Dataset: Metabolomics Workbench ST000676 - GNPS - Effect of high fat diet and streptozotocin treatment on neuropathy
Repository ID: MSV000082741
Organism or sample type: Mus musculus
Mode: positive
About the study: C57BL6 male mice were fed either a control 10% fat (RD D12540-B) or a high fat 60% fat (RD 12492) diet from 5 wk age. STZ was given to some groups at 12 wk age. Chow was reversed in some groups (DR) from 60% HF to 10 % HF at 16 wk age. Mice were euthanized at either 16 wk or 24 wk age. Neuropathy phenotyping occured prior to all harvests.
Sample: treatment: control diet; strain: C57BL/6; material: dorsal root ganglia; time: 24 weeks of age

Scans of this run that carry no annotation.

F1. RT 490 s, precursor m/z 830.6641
++++ (above 50% of base peak) at m/z 812.686 / 830.673.
+++ (15-50%) at m/z 184.074 / 632.625 / 649.632 / 650.635.
++ (4-15%) at m/z 264.269 / 265.273 / 620.625 / 630.617 / 631.622 / 634.640 / 648.629 / 668.650.
+ (below 4%) at m/z 266.276 / 619.620 / 633.633 / 810.683 / 811.683.

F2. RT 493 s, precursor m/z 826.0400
++++ (above 50% of base peak) at m/z 807.691.
+++ (15-50%) at m/z 645.639.
++ (4-15%) at m/z 262.253 / 263.257 / 264.267 / 627.626 / 644.632 / 663.651 / 664.650.
+ (below 4%) at m/z 184.073 / 265.274 / 280.268 / 646.641 / 664.679 / 766.584 / 808.686.

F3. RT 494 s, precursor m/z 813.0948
++++ (above 50% of base peak) at m/z 632.627 / 650.641.
+++ (15-50%) at m/z 184.071 / 264.267 / 265.274 / 631.618 / 794.688.
++ (4-15%) at m/z 252.269 / 266.272 / 614.625 / 620.620 / 630.617 / 633.632 / 634.640 / 648.625 / 651.644.
+ (below 4%) at m/z 253.270 / 282.283 / 619.615 / 649.634 / 795.676 / 810.687.

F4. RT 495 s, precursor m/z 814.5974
++++ (above 50% of base peak) at m/z 184.073 / 424.487 / 796.674.
+++ (15-50%) at m/z 634.636 / 652.653 / 673.610.
++ (4-15%) at m/z 185.076 / 264.269 / 265.273 / 616.606 / 632.629 / 633.635 / 651.651.
+ (below 4%) at m/z 650.642.

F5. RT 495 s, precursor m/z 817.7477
++++ (above 50% of base peak) at m/z 184.073.
+++ (15-50%) at m/z 185.076 / 186.077.
++ (4-15%) at m/z 125.000 / 799.695 / 815.091.
+ (below 4%) at m/z 638.642 / 800.697.

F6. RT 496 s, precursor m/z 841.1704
++++ (above 50% of base peak) at m/z 184.073 / 841.164.
++ (4-15%) at m/z 822.704 / 823.701.
+ (below 4%) at m/z 525.363 / 632.630 / 648.635 / 657.605 / 660.645 / 781.588 / 781.621 / 782.616 / 822.739.

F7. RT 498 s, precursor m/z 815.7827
++++ (above 50% of base peak) at m/z 184.073 / 797.694.
+++ (15-50%) at m/z 635.643.
++ (4-15%) at m/z 125.000 / 264.268 / 265.272 / 617.632 / 633.636 / 634.640 / 813.094.
+ (below 4%) at m/z 86.098 / 184.962 / 266.274 / 614.617 / 615.625 / 616.629 / 653.653 / 795.690.

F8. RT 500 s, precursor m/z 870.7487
++++ (above 50% of base peak) at m/z 184.073 / 794.686.
+++ (15-50%) at m/z 632.634 / 812.698.
++ (4-15%) at m/z 59.064 / 125.000 / 264.269 / 614.625 / 650.643 / 867.922.

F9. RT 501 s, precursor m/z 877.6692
++++ (above 50% of base peak) at m/z 819.671.
+++ (15-50%) at m/z 370.407 / 692.650.
++ (4-15%) at m/z 184.073 / 508.542 / 508.564 / 577.520 / 690.642 / 691.660 / 736.632 / 819.742 / 870.680 / 870.704.
+ (below 4%) at m/z 185.075 / 604.526 / 690.674 / 818.638.

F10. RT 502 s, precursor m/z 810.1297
++++ (above 50% of base peak) at m/z 419.353 / 630.616.
+++ (15-50%) at m/z 264.268 / 392.291 / 648.627 / 669.612 / 792.669.
++ (4-15%) at m/z 184.074 / 252.272 / 390.281 / 421.369 / 466.327 / 618.615 / 632.617 / 632.640 / 792.704 / 794.707 / 808.053.
+ (below 4%) at m/z 262.256 / 282.275 / 421.353 / 612.606.

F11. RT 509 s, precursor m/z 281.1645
++++ (above 50% of base peak) at m/z 149.023 / 150.027 / 151.029.
+++ (15-50%) at m/z 207.092.
++ (4-15%) at m/z 122.033 / 206.091.
+ (below 4%) at m/z 121.029 / 123.034 / 205.086.

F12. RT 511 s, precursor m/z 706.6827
++++ (above 50% of base peak) at m/z 706.680.
++ (4-15%) at m/z 59.063 / 407.319 / 409.332 / 435.341 / 573.487.
+ (below 4%) at m/z 184.074 / 264.266 / 354.403 / 355.417 / 580.343 / 580.370 / 591.512 / 591.553 / 601.521 / 630.623 / 647.564 / 648.617 / 671.384 / 671.555 / 689.547 / 704.410.
